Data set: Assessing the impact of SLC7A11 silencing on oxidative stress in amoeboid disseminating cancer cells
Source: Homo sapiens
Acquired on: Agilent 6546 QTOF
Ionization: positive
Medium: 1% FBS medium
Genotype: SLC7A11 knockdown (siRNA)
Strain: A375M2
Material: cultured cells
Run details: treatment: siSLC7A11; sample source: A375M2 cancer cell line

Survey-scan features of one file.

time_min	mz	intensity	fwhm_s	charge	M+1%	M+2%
12.36	992.988	1.4e4	5	-	-	-
12.36	992.491	1.2e4	5	3	172	-
12.36	934.605	9.9e3	13	-	-	-
12.36	994.647	9.8e3	6	-	-	-
12.36	1014.324	6.9e3	10	3	121	-
12.37	926.146	1.0e4	4	-	-	-
12.37	1003.326	9.7e3	5	-	-	-
12.37	925.997	9.0e3	5	-	-	-
12.39	1003.162	1.2e4	4	-	-	-
12.41	852.031	1.4e4	8	2	107	-
12.41	949.295	1.2e4	12	-	-	-
12.41	854.354	8.1e3	7	-	-	-
12.42	1022.932	2.9e4	12	-	-	-
12.42	1280.660	2.6e4	12	-	-	-
12.42	1040.229	2.6e4	12	-	-	-
12.42	460.285	2.5e4	4	-	-	-
12.42	1042.427	2.0e4	10	-	-	-
12.42	945.757	1.8e4	12	-	-	-
12.42	1026.628	1.8e4	10	2	96	-
12.42	1159.579	1.7e4	11	3	124	-
12.42	945.664	1.7e4	13	-	-	-
12.42	945.568	1.6e4	6	-	-	-
12.42	1140.472	1.6e4	10	3	136	-
12.42	229.138	1.6e4	6	-	-	-
12.42	929.301	1.5e4	12	-	-	-
12.42	1305.025	1.5e4	13	-	-	-
12.42	1044.317	1.5e4	9	-	-	-
12.42	933.023	1.4e4	9	-	-	-
12.42	1138.912	1.4e4	9	-	-	-
12.42	1459.747	1.3e4	12	-	-	-
12.42	1282.541	1.3e4	12	-	-	-
12.42	1159.816	1.3e4	12	-	-	-
12.42	1463.463	1.3e4	14	-	-	-
12.42	1029.126	1.2e4	12	-	-	-
12.42	1028.325	1.2e4	11	2	75	-
12.42	1029.227	1.2e4	8	-	-	-
12.42	1177.467	1.2e4	11	-	-	-
12.42	1046.216	1.1e4	9	-	-	-
12.42	1159.465	1.1e4	13	3	204	-
12.42	1321.525	1.1e4	11	2	127	-
12.42	1045.916	1.1e4	9	-	-	-
12.42	951.109	1.1e4	7	-	-	-
12.42	947.841	1.1e4	21	-	-	-
12.42	1488.595	9.4e3	8	-	-	-
12.42	1179.467	9.3e3	10	-	-	-
12.42	1142.805	9.3e3	7	3	113	-
12.42	929.217	9.1e3	9	1	89	-
12.42	1329.642	9.0e3	9	-	-	-
12.42	855.439	8.8e3	9	-	-	-
12.42	1307.905	8.1e3	12	-	-	-
12.42	855.356	8.1e3	8	-	-	-
12.42	1182.126	8.0e3	6	-	-	-
12.42	1142.699	7.8e3	11	3	123	-
12.44	931.483	2.7e4	10	-	-	-
12.44	1460.041	2.7e4	12	1	41	-
12.44	1460.613	2.5e4	11	-	-	-
12.44	1024.431	2.5e4	10	2	120	-
12.44	1277.411	2.5e4	9	-	-	-
12.44	1039.928	2.5e4	10	2	73	-
12.44	930.122	2.3e4	8	-	-	-
12.44	1138.144	2.2e4	11	3	166	-
12.44	1280.410	2.2e4	11	2	88	-
12.44	1460.756	2.1e4	11	-	-	-
12.44	1157.914	2.1e4	11	-	-	-
12.44	1299.531	2.0e4	12	2	159	-
12.44	1042.324	2.0e4	12	-	-	-
12.44	1459.898	2.0e4	12	1	69	-
12.44	931.391	2.0e4	12	-	-	-
12.44	852.193	1.9e4	9	3	79	-
12.44	1300.281	1.9e4	9	-	-	-
12.44	1304.651	1.8e4	11	1	45	-
12.44	931.939	1.8e4	11	1	66	51
12.44	1024.330	1.8e4	6	1	57	85
12.44	1043.920	1.8e4	12	2	82	-
12.44	1485.178	1.8e4	11	-	-	-
12.44	1039.829	1.7e4	10	2	121	-
12.44	1282.525	1.7e4	11	2	99	-
12.44	1140.141	1.6e4	13	-	-	-
12.44	1040.527	1.6e4	9	-	-	-
12.44	1321.781	1.6e4	10	-	-	-
12.44	1026.225	1.6e4	12	2	130	-
12.44	1025.136	1.6e4	12	1	91	-
12.44	1302.649	1.6e4	12	-	-	-
12.44	1304.396	1.6e4	11	2	107	-
12.44	933.571	1.6e4	8	-	-	-
12.44	1138.927	1.5e4	14	-	-	-
12.44	1281.035	1.5e4	11	-	-	-
12.44	947.662	1.5e4	11	-	-	-
12.44	1175.133	1.5e4	15	-	-	-
12.44	933.485	1.5e4	8	-	-	-
12.44	1459.763	1.5e4	10	1	105	-
12.44	1044.018	1.4e4	14	2	111	-
12.44	933.209	1.4e4	10	-	-	-
12.44	1283.026	1.4e4	10	-	-	-
12.44	1299.404	1.4e4	13	2	243	-
12.44	1174.915	1.4e4	11	-	-	-
12.44	1485.758	1.4e4	15	-	-	-
12.44	1026.426	1.4e4	10	2	137	-
12.44	947.753	1.4e4	11	-	-	-
12.44	1302.403	1.4e4	12	2	109	-
12.44	1179.349	1.3e4	9	-	-	-
12.44	933.846	1.3e4	12	-	-	-
12.44	1282.404	1.3e4	12	1	116	-
12.44	947.570	1.3e4	10	-	-	-
12.44	1025.230	1.3e4	9	-	-	-
12.44	854.028	1.3e4	9	-	-	-
12.44	854.195	1.3e4	9	-	-	-
12.44	1143.133	1.3e4	10	-	-	-
12.44	1043.620	1.3e4	13	2	126	-
12.44	1175.244	1.2e4	11	-	-	-
12.44	1135.484	1.2e4	13	-	-	-
12.44	1463.174	1.2e4	10	-	-	-
12.44	1463.610	1.2e4	11	-	-	-
12.44	853.944	1.2e4	8	3	96	-
12.44	1157.695	1.2e4	16	3	194	-
12.44	1046.119	1.2e4	7	2	105	-
12.44	1491.314	1.2e4	13	-	-	-
12.44	1164.799	1.2e4	9	-	-	-
12.44	1281.160	1.1e4	13	-	-	-
12.44	1039.731	1.1e4	14	-	-	-
12.44	1463.474	1.1e4	7	-	-	-
12.44	1143.247	1.1e4	9	-	-	-
12.44	1321.652	1.1e4	16	2	105	-
12.44	1463.752	1.1e4	10	-	-	-
12.44	1463.192	1.1e4	7	-	-	-
12.44	1046.022	1.1e4	13	2	119	-
12.44	1307.521	1.1e4	14	2	82	-
12.44	1324.523	1.0e4	14	-	-	-
12.44	945.935	1.0e4	14	-	-	-
12.44	852.123	1.0e4	8	2	105	-
12.44	1057.825	1.0e4	7	-	-	-
12.44	1326.387	1.0e4	8	-	-	-
12.44	1048.123	1.0e4	7	-	-	-
12.44	1179.244	1.0e4	13	-	-	-
12.44	1063.617	1.0e4	13	-	-	-
12.44	1326.641	1.0e4	14	2	90	-
12.44	1179.909	9.6e3	11	-	-	-
12.44	1164.685	9.6e3	7	-	-	-
12.44	1488.463	9.5e3	9	-	-	-
12.44	1488.746	9.5e3	13	-	-	-
12.44	1057.719	9.3e3	5	-	-	-
12.44	951.202	9.1e3	8	-	-	-
12.44	1028.928	9.0e3	11	-	-	-
12.44	1302.275	8.7e3	5	2	190	-
12.44	1161.911	8.7e3	9	3	135	-
12.44	947.390	8.6e3	6	-	-	-
12.44	949.478	8.5e3	11	-	-	-
12.44	1159.352	7.7e3	10	3	230	-
12.44	1145.687	7.6e3	5	-	-	-
12.44	1177.351	7.6e3	9	3	139	-
12.44	1329.519	7.5e3	8	-	-	-
12.44	1184.132	7.4e3	7	-	-	-
12.46	931.848	2.7e4	8	-	-	-
12.46	930.031	2.4e4	11	-	-	-
12.46	1042.225	2.4e4	10	-	-	-
12.46	1155.252	2.3e4	11	3	158	-
12.46	1280.290	2.1e4	9	2	93	-
12.46	1485.461	2.0e4	11	-	-	-
12.46	1304.527	2.0e4	11	1	46	-
12.46	852.362	1.9e4	14	-	-	-
12.46	1302.530	1.9e4	12	-	-	-
12.46	1043.822	1.8e4	9	2	77	-
12.46	1485.323	1.8e4	10	-	-	-
12.46	1157.805	1.8e4	12	3	110	-
12.46	1485.742	1.8e4	11	-	-	-
12.46	854.112	1.5e4	10	-	-	-
12.46	1140.026	1.5e4	11	3	127	-
12.46	1155.141	1.5e4	16	3	223	-
12.46	1159.930	1.4e4	9	-	-	-
12.46	1158.247	1.4e4	13	-	-	-
12.46	933.388	1.4e4	11	-	-	-
12.46	1043.724	1.4e4	14	2	116	-
12.46	1138.030	1.4e4	13	3	281	-
12.46	1143.259	1.4e4	11	-	-	-
12.46	949.114	1.3e4	10	-	-	-
12.46	1303.030	1.3e4	10	-	-	-
12.46	1305.273	1.3e4	12	-	-	-
12.46	933.298	1.3e4	12	-	-	-
12.46	933.660	1.3e4	9	-	-	-
12.46	931.299	1.2e4	9	-	-	-
12.46	932.030	1.2e4	15	-	-	-
12.46	1044.028	1.2e4	12	2	130	-
12.46	947.477	1.2e4	11	-	-	-
12.46	1059.821	1.2e4	6	-	-	-
12.46	1463.321	1.2e4	11	-	-	-
12.46	1162.790	1.2e4	7	-	-	-
12.46	1042.024	1.2e4	12	2	135	-
12.46	933.119	1.2e4	13	-	-	-
12.46	1485.034	1.2e4	6	1	74	-
12.46	1175.356	1.1e4	8	-	-	-
12.46	1277.287	1.0e4	14	-	-	-
12.46	1059.923	1.0e4	6	-	-	-
12.46	1040.628	9.8e3	8	-	-	-
12.46	1510.739	9.7e3	9	-	-	-
12.46	1026.029	9.5e3	13	2	171	-
12.46	1324.652	9.5e3	16	-	-	-
12.46	1488.610	9.4e3	10	-	-	-
12.46	1304.269	9.3e3	9	2	201	-
12.46	851.948	9.3e3	8	3	207	-
12.46	1180.025	9.0e3	11	-	-	-
12.46	1162.121	9.0e3	4	3	117	-
12.46	1179.800	8.9e3	17	3	120	-
12.46	1063.717	8.5e3	6	-	-	-
12.46	1181.566	8.0e3	9	3	119	-
12.46	1182.021	7.8e3	7	-	-	-
12.47	294.182	2.9e4	4	-	-	-
12.47	1299.658	2.8e4	13	2	100	-
12.47	1280.535	2.7e4	10	-	-	-
12.47	852.198	2.0e4	10	-	-	-
12.47	1485.608	2.0e4	11	-	-	-
12.47	1027.025	2.0e4	10	-	-	-
12.47	1485.479	1.9e4	3	-	-	-
12.47	1140.252	1.8e4	14	3	119	-
12.47	176.141	1.7e4	4	-	-	-
12.47	852.112	1.6e4	12	3	127	-
12.47	945.576	1.6e4	11	-	-	-
12.47	1042.127	1.6e4	10	2	83	-
12.47	1321.904	1.5e4	10	-	-	-
12.47	1282.657	1.5e4	11	2	112	-
12.47	945.388	1.5e4	10	-	-	-
12.47	1025.240	1.4e4	14	-	-	-
12.47	350.166	1.3e4	4	-	-	-
12.47	1282.276	1.2e4	13	2	127	-
12.47	1485.897	1.2e4	12	-	-	-
12.47	1175.023	1.1e4	14	-	-	-
12.47	1305.042	1.1e4	12	-	-	-
12.47	1162.568	1.1e4	7	-	-	-
12.47	1304.285	1.1e4	12	2	171	-
12.47	1278.669	1.1e4	12	-	-	-
12.47	1307.400	1.1e4	8	-	-	-
12.47	1326.772	1.1e4	11	-	-	-
12.47	1162.018	1.0e4	9	-	-	-
12.47	1028.525	1.0e4	6	2	97	-
12.47	1303.154	9.5e3	9	-	-	-
12.47	1177.578	9.4e3	8	-	-	-
12.47	1510.453	9.1e3	12	-	-	-
12.47	949.662	9.1e3	6	-	-	-
12.47	1286.157	8.7e3	6	-	-	-
12.47	1326.519	8.3e3	16	2	112	-
12.47	930.216	8.2e3	7	-	-	-
12.47	1286.032	8.1e3	5	-	-	-
12.47	1307.271	8.0e3	9	-	-	-
12.47	1057.518	7.8e3	12	-	-	-
12.49	1023.035	1.9e4	14	-	-	-
12.49	1278.540	1.9e4	13	-	-	-
12.49	1141.146	1.6e4	11	-	-	-
12.49	1302.415	1.5e4	10	2	98	-
12.49	1305.402	1.5e4	10	-	-	-
12.49	945.846	1.3e4	13	-	-	-
12.49	1025.124	1.3e4	5	-	-	-
12.49	1280.925	1.2e4	10	-	-	-
12.49	1459.917	1.2e4	15	-	-	-
12.49	1042.341	1.2e4	9	-	-	-
12.49	1304.668	1.1e4	14	2	112	-
12.49	1042.728	1.1e4	11	-	-	-
12.49	933.397	1.1e4	7	-	-	-
12.49	1510.604	9.3e3	12	-	-	-
12.49	1157.585	9.2e3	8	3	177	-
12.49	1177.701	8.9e3	5	-	-	-
12.49	1179.574	8.7e3	9	-	-	-
12.49	1046.322	8.6e3	11	-	-	-
12.49	951.016	7.9e3	9	-	-	-
12.49	1321.662	7.6e3	5	-	-	-
12.51	1160.030	1.7e4	11	-	-	-
12.51	226.250	1.5e4	4	-	-	-
12.51	1164.577	1.1e4	11	-	-	-
12.51	1305.412	1.0e4	9	-	-	-
12.51	1278.658	9.4e3	26	-	-	-
12.51	1028.631	9.3e3	13	-	-	-
12.52	1460.349	2.1e4	9	-	-	-
12.52	1155.928	1.7e4	13	-	-	-
12.52	1485.769	1.0e4	8	-	-	-
12.52	1485.035	9.0e3	8	-	-	-
12.52	1302.515	8.7e3	20	-	-	-
12.54	1322.028	1.0e4	11	-	-	-
12.54	1283.419	8.2e3	22	-	-	-
12.54	1150.382	6.8e3	10	-	-	-
12.56	1052.534	8.0e3	18	-	-	-
12.56	1140.569	6.6e3	12	-	-	-
12.57	1277.414	1.6e4	10	-	-	-
12.57	1149.933	1.5e4	5	-	-	-
12.57	1152.031	5.5e3	9	-	-	-
12.59	1293.414	1.5e4	13	-	-	-
12.59	1149.592	1.5e4	18	-	-	-
12.59	1315.280	1.2e4	9	-	-	-
12.59	931.672	1.1e4	12	-	-	-
12.59	1034.836	1.0e4	19	2	88	-
12.59	941.126	9.8e3	17	-	-	-
12.59	1280.790	9.0e3	18	-	-	-
12.59	1138.153	8.7e3	11	-	-	-
12.59	1169.588	8.6e3	19	-	-	-
12.59	1138.272	8.4e3	15	-	-	-
12.59	450.805	8.0e3	59	-	-	-
12.59	1158.363	7.3e3	5	-	-	-
12.59	1179.469	6.7e3	10	-	-	-
12.59	1152.472	6.4e3	11	-	-	-
12.59	1152.141	6.1e3	13	3	117	-
12.61	1034.937	1.7e4	15	-	-	-
12.61	1149.703	1.6e4	13	3	111	-
12.61	1149.716	1.4e4	15	3	131	-
12.61	940.948	1.3e4	7	-	-	-
12.61	1304.530	1.1e4	7	-	-	-
12.61	1293.918	9.8e3	13	-	-	-
12.61	940.851	9.3e3	16	-	-	-
12.61	1150.366	9.0e3	20	-	-	-
12.61	1150.476	8.9e3	15	-	-	-
12.61	1169.486	7.7e3	18	-	-	-
12.61	941.305	7.3e3	14	-	-	-
12.61	1478.190	7.3e3	25	-	-	-
12.61	1042.032	6.7e3	11	-	-	-
12.61	1307.651	6.5e3	7	-	-	-
12.61	1478.052	6.4e3	8	-	-	-
12.62	1149.817	1.7e4	16	-	-	-
12.62	1293.540	1.6e4	20	-	-	-
12.62	1035.137	1.5e4	15	-	-	-
12.62	1293.294	1.3e4	20	2	81	-
12.62	1150.038	1.2e4	26	-	-	-
12.62	1034.850	1.2e4	8	-	-	-
12.62	1315.414	1.2e4	10	-	-	-
12.62	1034.738	1.0e4	17	2	124	-
12.62	1035.452	8.5e3	7	-	-	-
12.62	1315.294	8.4e3	14	2	82	-
12.62	1293.046	8.3e3	14	2	169	-
12.62	943.128	7.7e3	13	-	-	-
12.62	1315.543	7.7e3	20	-	-	-
12.62	1037.034	7.6e3	20	-	-	-
12.62	1037.135	7.5e3	20	-	-	-
12.62	940.937	7.2e3	13	-	-	-
12.62	1304.779	7.1e3	17	-	-	-
12.62	1037.245	6.8e3	14	-	-	-
12.62	1154.594	6.1e3	7	-	-	-
12.64	1293.790	1.4e4	12	-	-	-
12.64	1150.266	1.1e4	19	-	-	-
12.64	941.034	1.1e4	15	-	-	-
12.64	1150.165	1.1e4	10	-	-	-
12.64	1152.375	1.1e4	14	-	-	-
12.64	1040.129	1.0e4	6	-	-	-
12.64	1282.787	9.0e3	7	-	-	-
12.64	1169.470	8.7e3	14	-	-	-
12.64	1299.665	8.0e3	30	-	-	-
12.64	1280.412	7.8e3	12	-	-	-
12.64	940.757	7.7e3	12	-	-	-
12.64	1152.255	7.4e3	18	-	-	-
12.64	1169.689	7.3e3	22	-	-	-
12.64	1315.161	6.3e3	8	2	100	-
12.64	1037.342	5.6e3	7	-	-	-
12.64	1298.796	5.4e3	15	-	-	-
12.66	1150.150	1.5e4	11	-	-	-
12.66	1022.236	1.4e4	10	-	-	-
12.66	311.100	1.1e4	4	-	-	-
12.66	1155.592	1.0e4	10	-	-	-
12.66	289.118	9.7e3	4	-	-	-
12.66	1294.042	7.9e3	14	-	-	-
12.66	1296.290	6.8e3	11	-	-	-
12.66	1300.055	6.8e3	7	-	-	-
12.66	1034.638	6.6e3	9	-	-	-
12.66	1138.926	6.4e3	19	-	-	-
12.66	1477.900	6.2e3	11	-	-	-
12.67	1149.926	1.7e4	23	-	-	-
12.67	1035.036	1.2e4	14	-	-	-
12.67	1293.173	7.7e3	20	2	191	-
12.67	1460.024	7.1e3	9	-	-	-
12.67	1037.445	6.7e3	8	-	-	-
12.67	1152.268	5.7e3	6	-	-	-
12.69	941.216	7.4e3	11	-	-	-
12.69	1037.232	6.8e3	23	-	-	-
12.69	1315.673	5.5e3	15	-	-	-
12.69	1136.283	5.4e3	7	-	-	-
12.71	1022.346	1.1e4	21	-	-	-
12.71	1150.276	7.6e3	8	-	-	-
12.71	1025.037	7.0e3	9	-	-	-
12.71	1024.833	6.9e3	26	-	-	-
12.71	632.779	6.5e3	23	-	-	-
12.72	1293.421	1.2e4	8	-	-	-
12.72	1293.161	8.5e3	21	-	-	-
12.72	1034.724	7.1e3	18	-	-	-
12.72	1136.583	6.4e3	16	-	-	-
12.72	1171.806	5.8e3	9	-	-	-
12.74	325.112	1.5e4	10	-	-	-
12.74	1135.941	1.3e4	15	-	-	-
12.74	1293.304	9.0e3	9	-	-	-
12.74	1035.149	8.6e3	13	-	-	-
12.74	1022.653	8.0e3	18	-	-	-
12.74	1193.257	7.2e3	9	-	-	-
12.74	1155.713	7.0e3	7	-	-	-
12.76	1277.921	1.7e4	8	-	-	-
12.76	1149.936	1.1e4	16	-	-	-
12.76	1138.604	8.1e3	6	-	-	-
12.76	1138.572	7.9e3	9	-	-	-
12.76	1186.660	7.8e3	5	-	-	-
12.76	1082.596	7.5e3	6	-	-	-
12.76	1191.156	7.4e3	5	-	-	-
12.76	1191.263	6.4e3	5	-	-	-
12.76	1277.417	6.2e3	35	-	-	-
12.76	1188.652	5.9e3	7	-	-	-
12.76	1184.455	5.6e3	5	-	-	-
12.76	1184.253	5.5e3	9	-	-	-
12.77	1078.877	8.2e3	6	-	-	-
12.77	1188.554	6.8e3	7	-	-	-
12.77	1293.931	6.4e3	25	-	-	-
